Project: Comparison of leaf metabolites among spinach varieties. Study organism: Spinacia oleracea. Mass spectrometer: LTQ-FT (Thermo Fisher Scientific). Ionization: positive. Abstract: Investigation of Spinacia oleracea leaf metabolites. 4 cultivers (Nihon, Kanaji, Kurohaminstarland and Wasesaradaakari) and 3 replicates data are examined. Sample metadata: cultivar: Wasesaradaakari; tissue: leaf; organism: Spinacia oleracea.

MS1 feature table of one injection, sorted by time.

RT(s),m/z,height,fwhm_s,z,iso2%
332,189.018,1.1e4,25,-,-
332,810.849,9.9e3,9,-,-
332,819.417,7.4e3,193,-,-
334,553.931,1.6e4,107,3,-
334,551.353,3.2e3,10,-,-
336,571.329,9.9e3,51,-,-
336,611.271,4.2e3,20,-,-
336,812.379,3.5e3,20,-,-
338,818.916,1.7e4,295,-,-
338,188.021,5.7e3,27,-,-
338,376.015,2.4e3,22,-,-
340,811.401,9.9e3,17,-,-
340,987.311,7.4e3,12,-,-
340,359.748,7.2e3,37,-,-
340,223.445,3.0e3,15,-,-
342,235.182,2.2e4,7,-,-
342,812.920,6.6e3,20,-,-
344,547.935,9.3e3,41,-,-
344,830.394,4.1e3,14,-,-
346,985.318,6.0e3,29,-,-
347,810.936,2.8e4,16,-,-
347,189.019,6.9e3,31,-,-
347,117.590,6.7e3,26,-,-
347,810.476,6.5e3,14,-,-
347,405.214,4.2e3,34,-,-
349,1080.891,1.1e4,24,-,-
349,1139.658,7.9e3,12,-,-
349,309.004,6.2e3,24,-,-
349,269.813,5.5e3,8,-,-
352,610.268,1.6e4,19,-,-
352,304.637,1.0e4,20,-,-
352,1219.565,4.9e3,10,-,-
352,379.046,2.5e3,12,-,-
354,309.998,3.2e4,26,1,-
354,810.348,1.6e4,16,-,-
356,378.029,3.2e4,59,-,-
356,376.023,1.0e4,29,-,-
359,377.032,5.0e3,20,-,-
361,539.615,9.2e3,21,-,-
361,405.461,8.9e3,26,-,-
361,405.453,5.5e3,34,-,-
361,405.465,4.2e3,10,-,-
361,811.940,3.6e3,39,-,-
366,235.183,2.7e4,8,-,-
366,1080.553,9.0e3,6,-,-
366,570.312,4.2e3,12,-,-
385,684.255,3.1e4,19,-,-
388,325.106,4.5e4,18,-,-
388,458.174,2.8e4,8,-,-
390,800.301,3.8e4,14,-,-
390,162.556,1.9e4,8,-,-
391,505.176,3.4e4,19,-,-
395,381.075,4.7e4,28,-,-
395,1369.469,3.3e4,14,1,-
395,361.153,3.1e4,21,-,-
395,204.086,2.9e4,14,-,-
395,1198.407,2.5e4,12,-,-
395,360.142,2.2e4,29,-,-
395,1101.693,1.5e4,14,-,-
395,361.134,1.5e4,17,-,-
397,168.065,2.2e4,17,-,-
397,685.214,1.3e4,14,-,-
399,249.206,2.6e4,24,-,-
402,864.318,3.6e4,8,-,-
402,495.114,2.9e4,8,-,-
402,1227.362,2.6e4,12,-,-
402,885.249,2.4e4,12,1,-
402,704.212,2.1e4,14,-,-
402,1206.432,1.8e4,8,-,-
403,380.032,3.6e4,17,-,-
403,190.540,6.5e3,14,-,-
405,242.087,4.3e4,10,-,-
405,294.264,9.1e3,9,-,-
409,490.176,4.3e4,9,-,-
409,376.029,9.6e3,21,-,-
411,380.032,3.5e4,11,-,-
411,249.206,2.3e4,20,-,-
411,377.041,2.1e4,11,-,-
411,379.038,1.9e4,17,-,-
415,394.331,3.5e4,12,-,-
419,159.111,3.9e4,10,-,-
419,460.202,3.7e4,8,-,-
421,366.284,2.4e4,10,-,-
423,237.060,4.6e4,5,-,-
424,381.070,9.7e3,18,-,-
426,564.176,3.4e4,11,-,-
429,585.105,4.5e4,11,-,-
430,242.990,4.5e4,14,-,-
432,810.396,8.4e3,15,-,-
433,493.116,1.9e4,17,-,-
433,495.113,1.9e4,10,-,-
439,573.105,2.6e4,37,-,-
441,492.174,1.5e4,11,-,-
443,423.016,4.3e4,9,-,-
443,380.032,3.3e4,22,-,-
443,150.058,3.1e4,14,-,-
444,609.267,1.2e4,32,-,-
446,377.041,2.5e4,28,-,-
446,342.085,2.2e4,8,-,-
446,249.206,2.0e4,10,-,-
448,394.318,1.3e4,10,-,-
449,234.060,1.9e4,15,-,-
449,671.105,1.6e4,18,-,-
451,423.006,5.4e3,16,-,-
453,404.034,4.3e4,24,2,-
453,552.176,4.1e4,46,-,-
453,599.057,3.5e4,28,-,-
453,308.021,2.9e4,11,-,-
453,376.034,2.9e4,193,-,-
453,377.041,2.8e4,15,-,-
453,379.038,2.4e4,76,-,-
453,692.074,1.6e4,18,-,-
453,791.084,1.4e4,13,-,-
453,198.185,1.4e4,27,-,-
453,409.019,1.1e4,26,-,-
456,500.047,4.6e4,20,2,-
456,230.989,3.4e4,33,-,-
456,266.232,2.9e4,27,-,-
456,596.061,2.5e4,15,2,-
456,230.991,2.0e4,27,-,-
456,234.061,1.9e4,17,-,-
457,615.034,4.3e4,32,-,-
457,807.061,2.7e4,28,1,-
457,575.092,2.6e4,20,-,-
457,438.980,1.3e4,21,-,-
457,810.898,8.7e3,40,2,-
459,786.139,1.1e4,26,-,-
459,609.259,9.6e3,48,-,-
459,610.266,6.2e3,10,-,-
461,249.206,2.6e4,13,-,-
462,168.065,9.1e3,11,-,-
464,381.079,4.5e4,10,-,-
464,266.232,3.6e4,19,-,-
464,308.021,2.3e4,13,-,-
464,479.079,1.9e4,31,-,-
464,361.153,1.4e4,23,-,-
466,723.194,7.3e3,14,-,-
469,500.048,2.2e4,8,-,-
469,765.123,1.2e4,14,-,-
469,381.035,9.8e3,44,-,-
472,249.206,2.1e4,11,-,-
472,810.398,1.1e4,32,-,-
472,557.029,9.9e3,18,-,-
472,143.118,7.0e3,27,-,-
474,906.426,1.3e4,20,-,-
475,382.029,6.5e3,54,-,-
477,522.202,5.0e3,16,-,-
478,391.284,1.4e4,62,-,-
478,376.043,1.3e4,42,-,-
478,204.086,1.3e4,24,-,-
480,377.041,2.7e4,9,1,-
483,380.032,4.5e4,56,-,-
483,266.232,3.3e4,29,-,-
483,249.206,2.2e4,13,-,-
483,236.184,1.7e4,11,-,-
483,195.087,7.1e3,35,-,-
483,349.025,4.8e3,17,-,-
486,198.185,1.2e4,43,-,-
486,906.929,1.1e4,30,-,-
486,230.993,3.2e3,13,-,-
490,394.320,8.7e3,19,-,-
490,380.023,3.6e3,27,-,-
491,210.061,3.0e4,17,-,-
491,249.206,2.3e4,10,-,-
491,1495.704,9.4e3,30,-,-
493,332.046,7.9e3,22,-,-
493,267.236,4.7e3,12,-,-
493,1103.701,4.5e3,18,-,-
496,441.018,1.3e4,22,-,-
497,168.065,1.0e4,25,-,-
497,159.113,8.4e3,13,-,-
497,612.206,5.1e3,12,-,-
499,810.934,8.3e3,32,-,-
501,236.184,1.8e4,21,-,-
501,204.086,1.2e4,18,-,-
501,224.185,1.0e4,24,-,-
503,210.061,1.4e4,12,-,-
503,294.264,1.4e4,47,-,-
503,810.898,1.0e4,42,-,-
506,376.030,1.7e4,118,-,-
506,159.113,1.2e4,16,-,-
506,269.813,9.0e3,8,-,-
506,539.626,8.7e3,15,-,-
506,207.159,6.4e3,30,-,-
509,810.398,1.2e4,35,-,-
511,360.150,4.4e4,14,-,-
511,377.041,2.7e4,24,-,-
511,381.079,2.1e4,7,-,-
511,207.159,8.8e3,28,-,-
511,394.324,6.9e3,43,-,-
511,188.019,6.4e3,20,-,-
513,204.086,1.3e4,33,-,-
515,493.116,1.9e4,121,-,-
515,230.990,1.3e4,23,-,-
515,210.061,1.2e4,34,-,-
515,308.091,1.1e4,29,-,-
515,811.402,8.6e3,18,-,-
517,266.232,4.3e4,22,-,-
517,188.019,6.2e3,25,-,-
519,495.114,2.0e4,105,-,-
519,249.206,1.9e4,23,-,-
519,609.259,8.6e3,33,-,-
519,811.381,5.9e3,99,-,-
521,360.150,3.9e4,28,-,-
521,381.079,1.5e4,26,-,-
521,391.284,1.4e4,30,-,-
523,377.041,2.7e4,28,-,-
523,195.087,6.4e3,21,-,-
523,304.641,6.1e3,49,-,-
525,308.091,1.8e4,16,-,-
529,249.206,1.8e4,14,-,-
531,1140.653,7.0e3,42,-,-
531,1120.722,4.8e3,11,-,-
531,189.018,4.2e3,32,-,-
533,405.208,3.7e3,14,-,-
537,198.185,9.9e3,16,-,-
537,168.065,8.5e3,24,-,-
537,541.281,6.9e3,42,-,-
537,609.299,4.2e3,40,-,-
539,379.038,2.1e4,52,-,-
539,236.184,1.7e4,43,-,-
539,230.990,1.1e4,22,-,-
539,610.266,4.4e3,16,-,-
541,391.284,1.3e4,32,-,-
541,198.185,1.3e4,14,-,-
541,392.287,5.9e3,28,-,-
541,304.637,2.6e3,9,-,-
543,294.264,1.4e4,48,-,-
543,266.234,4.1e3,18,-,-
543,360.142,2.7e3,17,-,-
545,249.206,2.0e4,28,-,-
545,218.066,8.1e3,25,-,-
545,177.039,6.6e3,22,-,-
545,195.087,6.2e3,24,-,-
548,360.150,2.9e4,12,-,-
548,204.086,7.9e3,14,-,-
551,177.039,9.9e3,19,-,-
551,551.351,7.0e3,14,-,-
551,188.019,5.7e3,24,-,-
553,224.185,1.0e4,8,-,-
553,810.432,8.5e3,18,-,-
553,818.411,6.5e3,22,-,-
553,785.310,5.9e3,28,-,-
555,266.232,4.2e4,31,-,-
555,198.185,1.1e4,31,-,-
555,195.087,6.8e3,16,-,-
555,359.744,5.5e3,8,-,-
557,377.041,2.6e4,43,-,-
557,381.079,9.6e3,14,-,-
557,269.811,6.0e3,43,-,-
559,223.107,4.0e3,9,-,-
559,380.023,3.6e3,33,-,-
562,182.081,8.4e3,45,-,-
562,143.118,7.4e3,52,-,-
562,204.086,7.2e3,16,-,-
562,524.197,6.2e3,12,-,-
562,378.042,5.0e3,36,-,-
562,168.065,4.9e3,18,-,-
565,360.150,2.3e4,20,1,-
565,612.207,1.2e4,72,-,-
565,607.264,5.1e3,16,-,-
567,294.264,1.4e4,10,-,-
569,380.036,3.3e3,12,-,-
571,224.185,9.2e3,7,-,-
571,204.086,9.2e3,14,-,-
571,188.017,3.8e3,29,-,-
572,249.206,1.7e4,7,-,-
572,496.117,3.7e3,9,-,-
574,195.087,7.9e3,31,-,-
574,188.019,7.7e3,45,-,-
576,236.184,1.8e4,22,-,-
576,810.898,1.2e4,42,-,-
576,391.284,1.2e4,12,-,-
579,726.358,6.2e3,19,-,-
581,189.018,3.9e3,19,-,-
583,294.264,1.2e4,16,-,-
583,1139.649,1.1e4,31,-,-
583,469.353,1.0e4,28,1,-
583,541.280,6.6e3,38,-,-
583,352.259,4.5e3,18,-,-
584,224.185,1.2e4,58,-,-
586,553.595,3.6e3,18,-,-
588,1140.654,7.4e3,14,-,-
588,359.750,6.5e3,22,-,-
590,294.264,1.4e4,13,-,-
590,198.185,1.0e4,19,-,-
590,469.353,8.5e3,10,-,-
590,497.111,6.0e3,92,-,-
593,204.086,9.2e3,41,-,-
593,324.207,9.0e3,38,-,-
593,610.210,6.9e3,41,-,-
593,610.264,4.1e3,14,-,-
593,810.447,3.5e3,26,-,-
598,380.032,4.3e4,51,1,-
598,377.041,3.0e4,22,1,-
598,236.184,1.7e4,15,-,-
598,168.065,1.2e4,21,-,-
598,304.641,7.6e3,66,-,-
602,188.019,5.0e3,11,-,-
603,423.017,3.9e4,8,-,-
603,599.057,3.8e4,8,-,-
603,308.020,3.3e4,6,-,-
603,379.038,2.3e4,74,-,-
603,182.081,1.1e4,15,-,-
603,801.308,9.3e3,9,-,-
606,615.034,4.1e4,11,-,-
606,807.061,2.9e4,9,-,-
606,249.206,1.8e4,21,-,-
606,906.428,1.3e4,11,2,-
606,223.107,8.5e3,9,-,-
608,198.185,1.2e4,11,-,-
608,232.521,1.1e4,9,-,-
611,198.076,2.2e4,7,-,-
611,236.184,1.3e4,7,-,-
611,239.102,1.0e4,7,-,-
611,541.280,7.2e3,40,-,-
613,188.019,5.0e3,23,-,-
614,143.118,7.1e3,17,-,-
614,539.615,6.3e3,18,-,-
614,382.029,6.2e3,67,-,-
616,182.081,1.4e4,11,-,-
616,376.042,1.1e4,20,-,-
616,223.107,1.1e4,19,-,-
619,198.185,9.1e3,14,-,-
619,811.883,3.6e3,10,-,-
620,378.042,5.1e3,28,-,-
622,493.116,1.3e4,49,-,-
622,189.017,5.0e3,37,-,-
624,266.232,3.9e4,68,-,-
624,332.133,1.8e4,6,-,-
629,223.107,1.4e4,15,-,-
629,539.623,8.3e3,80,-,-
629,553.260,7.0e3,58,-,-
630,495.113,1.1e4,49,-,-
630,324.207,9.8e3,23,-,-
630,1139.649,9.3e3,42,-,-
630,524.196,5.2e3,22,-,-
632,266.232,3.2e4,9,-,-
632,182.081,1.4e4,27,-,-
632,470.356,5.9e3,15,-,-
636,207.159,5.0e3,41,-,-
637,266.233,3.1e4,10,-,-
637,379.038,1.8e4,25,-,-
637,249.206,1.5e4,23,-,-
637,224.185,1.0e4,22,-,-
637,173.128,9.9e3,10,-,-
637,376.044,9.4e3,11,-,-
637,1120.725,6.2e3,27,-,-
637,818.913,4.7e3,17,-,-
639,380.032,3.8e4,41,1,-
639,236.184,1.8e4,24,-,-
639,810.398,1.5e4,48,2,-
639,391.284,1.4e4,65,-,-
639,294.264,1.1e4,17,-,-
639,394.345,5.6e3,12,-,-
639,609.299,4.6e3,28,-,-
642,266.232,3.0e4,22,1,-
642,223.108,9.6e3,26,-,-
642,188.019,6.6e3,19,-,-
644,266.232,2.7e4,8,1,-
644,143.118,6.9e3,40,-,-
644,553.595,6.6e3,47,-,-
645,359.750,7.7e3,35,-,-
645,324.206,7.6e3,7,-,-
645,394.351,6.1e3,10,-,-
647,307.082,3.8e4,7,2,-
647,810.934,5.5e3,22,-,-
649,249.206,1.6e4,14,-,-
649,182.081,1.2e4,19,-,-
649,607.264,7.0e3,56,-,-
649,394.337,6.4e3,15,-,-
653,609.261,1.1e4,236,1,-
653,308.081,7.3e3,16,-,-
653,188.019,5.7e3,16,-,-
657,391.284,1.5e4,35,-,-
657,812.419,7.5e3,16,-,-
659,173.128,2.0e4,21,-,-
661,266.232,3.3e4,45,-,-
661,380.300,6.0e3,48,-,-
663,224.185,1.0e4,33,-,-
663,551.351,6.1e3,26,-,-
667,534.145,9.5e3,51,-,-
670,376.042,9.7e3,23,-,-
670,204.087,6.3e3,24,-,-
672,377.041,2.8e4,23,-,-
672,236.184,1.7e4,15,-,-
672,810.398,1.5e4,28,2,-
672,324.207,8.9e3,33,-,-
672,470.356,8.1e3,21,-,-
672,394.335,6.6e3,30,-,-
674,379.038,2.2e4,25,-,-
674,469.353,1.5e4,89,-,-
676,173.128,1.8e4,15,-,-
676,359.750,7.0e3,43,-,-
676,188.019,6.5e3,28,-,-
678,249.206,1.6e4,34,-,-
678,405.208,4.5e3,26,-,-
680,539.611,7.3e3,32,-,-
680,1120.725,6.5e3,26,-,-
682,198.185,1.2e4,88,-,-
